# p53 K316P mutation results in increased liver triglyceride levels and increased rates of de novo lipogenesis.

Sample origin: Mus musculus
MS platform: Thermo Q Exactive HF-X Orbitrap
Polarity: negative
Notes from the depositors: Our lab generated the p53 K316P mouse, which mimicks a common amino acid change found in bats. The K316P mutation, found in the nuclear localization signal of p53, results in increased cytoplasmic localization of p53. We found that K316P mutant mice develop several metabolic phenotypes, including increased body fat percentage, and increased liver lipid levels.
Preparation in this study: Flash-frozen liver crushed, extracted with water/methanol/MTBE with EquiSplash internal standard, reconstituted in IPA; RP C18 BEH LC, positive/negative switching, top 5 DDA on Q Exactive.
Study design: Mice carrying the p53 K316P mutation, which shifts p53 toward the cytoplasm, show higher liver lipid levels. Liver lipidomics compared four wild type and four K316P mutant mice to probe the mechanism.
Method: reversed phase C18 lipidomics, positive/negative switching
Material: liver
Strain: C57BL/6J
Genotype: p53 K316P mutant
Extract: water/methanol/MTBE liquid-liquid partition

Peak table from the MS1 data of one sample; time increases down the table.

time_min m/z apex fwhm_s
14.99 328.9847 8.9e4 8
15.01 242.1761 3.9e5 9
15.01 855.5980 1.7e5 35
15.01 743.5447 1.6e5 15
15.01 505.0112 1.6e5 31
15.01 1185.8342 1.5e5 28
15.01 281.0028 1.5e5 27
15.01 791.5443 1.2e5 9
15.01 476.9982 1.1e5 21
15.03 605.6249 1.6e5 34
15.03 587.0142 1.5e5 20
15.03 443.0135 1.1e5 78
15.03 409.0300 1.1e5 16
15.03 361.1667 9.4e4 20
15.03 240.9896 9.4e4 19
15.03 371.0143 9.1e4 12
15.03 294.9820 8.6e4 12
15.03 409.0103 8.5e4 9
15.03 352.9844 8.3e4 9
15.05 300.9914 1.4e5 73
15.05 406.9949 1.3e5 70
15.05 459.0264 1.2e5 13
15.05 496.0997 1.1e5 13
15.05 213.0144 1.1e5 25
15.05 218.9881 1.1e5 30
15.05 305.0230 1.0e5 23
15.05 377.0041 9.8e4 23
15.05 489.0357 7.9e4 14
15.07 469.0295 1.6e5 109
15.07 276.9913 1.4e5 23
15.07 551.0339 1.2e5 44
15.07 372.9911 1.0e5 22
15.07 303.0070 8.7e4 29
15.07 272.9966 8.2e4 15
15.07 301.0098 7.2e4 9
15.10 862.6015 5.3e5 15
15.10 946.8846 1.7e5 7
15.10 298.0722 1.5e5 43
15.10 338.9882 1.2e5 33
15.10 369.0160 1.0e5 8
15.10 399.0257 7.7e4 8
15.12 367.0193 1.3e5 86
15.12 386.9887 1.2e5 21
15.12 320.9973 1.1e5 16
15.12 426.9825 9.3e4 9
15.12 431.0133 9.0e4 9
15.14 381.2323 2.7e5 162
15.14 1554.1506 2.2e5 5
15.14 267.1441 1.9e5 33
15.14 350.9886 1.8e5 119
15.14 549.0171 1.0e5 11
15.14 344.9975 9.3e4 11
15.16 218.7301 2.4e5 15
15.16 377.0862 1.8e5 39
15.16 1427.9944 1.5e5 15
15.16 376.9856 1.3e5 88
15.16 1054.0892 1.3e5 5
15.16 398.2302 1.2e5 23
15.16 559.0382 9.9e4 17
15.16 545.0050 9.6e4 13
15.16 499.0020 8.1e4 12
15.18 763.5129 1.6e5 34
15.18 403.0010 1.1e5 24
15.18 354.2041 1.1e5 31
15.18 448.9859 1.0e5 25
15.18 313.0100 8.2e4 19
15.21 1113.0166 3.1e5 7
15.21 633.6567 1.9e5 59
15.21 465.0173 1.1e5 15
15.21 355.0200 1.0e5 16
15.21 257.0043 9.4e4 21
15.23 960.8980 6.8e5 7
15.23 455.0140 1.7e5 39
15.23 648.6761 1.6e5 25
15.23 298.0723 1.4e5 21
15.23 1478.0100 1.1e5 12
15.23 324.9909 1.0e5 36
15.23 420.9916 1.0e5 24
15.25 619.6412 1.8e5 16
15.25 515.0334 1.6e5 19
15.25 569.0239 1.2e5 25
15.25 903.1154 1.1e5 13
15.25 385.0100 8.8e4 10
15.25 500.9982 7.9e4 19
15.25 289.0105 6.5e4 15
15.27 304.9838 1.6e5 24
15.27 449.0044 1.3e5 35
15.27 337.0097 1.1e5 17
15.27 347.0128 1.1e5 8
15.27 492.9918 9.7e4 16
15.30 353.2008 6.1e5 164
15.30 863.5141 4.2e5 10
15.30 302.2047 2.4e5 21
15.30 280.9399 2.4e5 65
15.30 567.0081 1.5e5 8
15.30 292.9836 1.3e5 24
15.30 398.9885 1.2e5 29
15.30 218.7368 1.2e5 9
15.30 454.9948 1.1e5 16
15.30 791.5454 1.1e5 12
15.30 463.0011 1.1e5 19
15.30 334.9941 1.1e5 11
15.30 499.0207 1.0e5 15
15.30 323.1900 8.2e4 17
15.32 843.0660 1.8e5 64
15.32 327.0064 1.5e5 17
15.32 459.0076 1.3e5 17
15.32 537.0175 1.3e5 89
15.32 456.9921 1.3e5 15
15.32 512.9980 1.2e5 44
15.32 353.0043 1.2e5 10
15.32 451.0195 1.2e5 44
15.32 394.9767 1.1e5 12
15.32 488.9983 1.1e5 11
15.32 316.9479 8.8e4 7
15.34 248.9605 2.2e5 29
15.34 467.0138 1.3e5 86
15.34 394.9950 1.3e5 25
15.34 356.9975 1.2e5 15
15.34 372.9916 1.0e5 13
15.34 460.9856 9.1e4 13
15.34 417.0165 8.0e4 21
15.36 322.9937 1.7e5 38
15.36 220.9842 1.4e5 10
15.36 521.0228 1.1e5 9
15.36 426.9830 1.0e5 13
15.36 459.0265 1.0e5 21
15.36 401.0228 9.1e4 16
15.36 421.0103 8.0e4 12
15.36 383.0133 7.9e4 9
15.36 271.2280 7.7e4 11
15.39 268.9856 1.5e5 61
15.39 342.9998 1.4e5 85
15.39 1566.9668 1.4e5 17
15.39 549.0175 1.2e5 12
15.39 344.9977 1.0e5 24
15.39 533.0050 1.0e5 10
15.39 507.0078 1.0e5 16
15.39 511.0202 1.0e5 20
15.39 485.0045 1.0e5 24
15.39 519.0080 9.1e4 9
15.39 389.0051 8.9e4 10
15.39 351.0075 8.4e4 9
15.39 302.9874 7.9e4 16
15.41 831.5975 1.8e5 90
15.41 283.0008 1.6e5 49
15.41 458.9893 1.3e5 74
15.41 475.0188 1.2e5 9
15.41 497.0236 1.1e5 11
15.41 417.0358 8.3e4 17
15.43 863.5420 4.6e5 6
15.43 290.9871 1.1e5 61
15.43 409.0105 1.1e5 6
15.43 315.0071 1.0e5 16
15.43 436.9859 9.4e4 19
15.43 481.0299 9.1e4 20
15.43 288.9910 8.8e4 17
15.43 361.0100 8.2e4 16
15.43 375.0066 8.0e4 7
15.45 647.6724 2.1e5 40
15.45 764.5231 2.0e5 162
15.45 279.1638 1.3e5 41
15.45 861.6213 1.2e5 6
15.45 259.0175 1.2e5 24
15.45 890.1049 1.1e5 6
15.45 282.9819 9.2e4 12
15.47 888.5988 4.9e5 150
15.47 302.2209 2.3e5 29
15.47 1779.2045 2.1e5 88
15.47 1476.9972 1.4e5 27
15.47 801.8455 1.2e5 27
15.47 442.0190 7.6e4 12
15.49 675.7037 3.1e5 37
15.49 294.1829 2.9e5 169
15.49 1717.5408 2.4e5 31
15.49 1141.0477 1.4e5 7
15.49 1421.9461 1.4e5 13
15.49 498.0423 1.3e5 87
15.49 380.9974 1.2e5 35
15.49 977.6461 1.1e5 10
15.49 832.6065 9.2e4 11
15.52 609.5589 1.8e5 76
15.52 1454.0079 1.8e5 12
15.52 902.6136 1.6e5 29
15.52 1623.2176 1.5e5 7
15.52 236.9958 1.4e5 27
15.52 746.7856 1.2e5 10
15.52 708.6531 1.1e5 11
15.52 697.4857 8.4e4 8
15.54 1075.0749 1.4e5 44
15.54 863.6259 1.3e5 9
15.54 695.4667 1.3e5 7
15.56 863.5269 4.9e5 8
15.56 479.0140 1.2e5 13
15.56 467.0134 1.1e5 16
15.56 547.0016 9.6e4 8
15.58 804.5759 2.6e5 100
15.58 1778.2005 2.3e5 103
15.58 843.8925 1.3e5 12
15.58 1265.9823 1.1e5 17
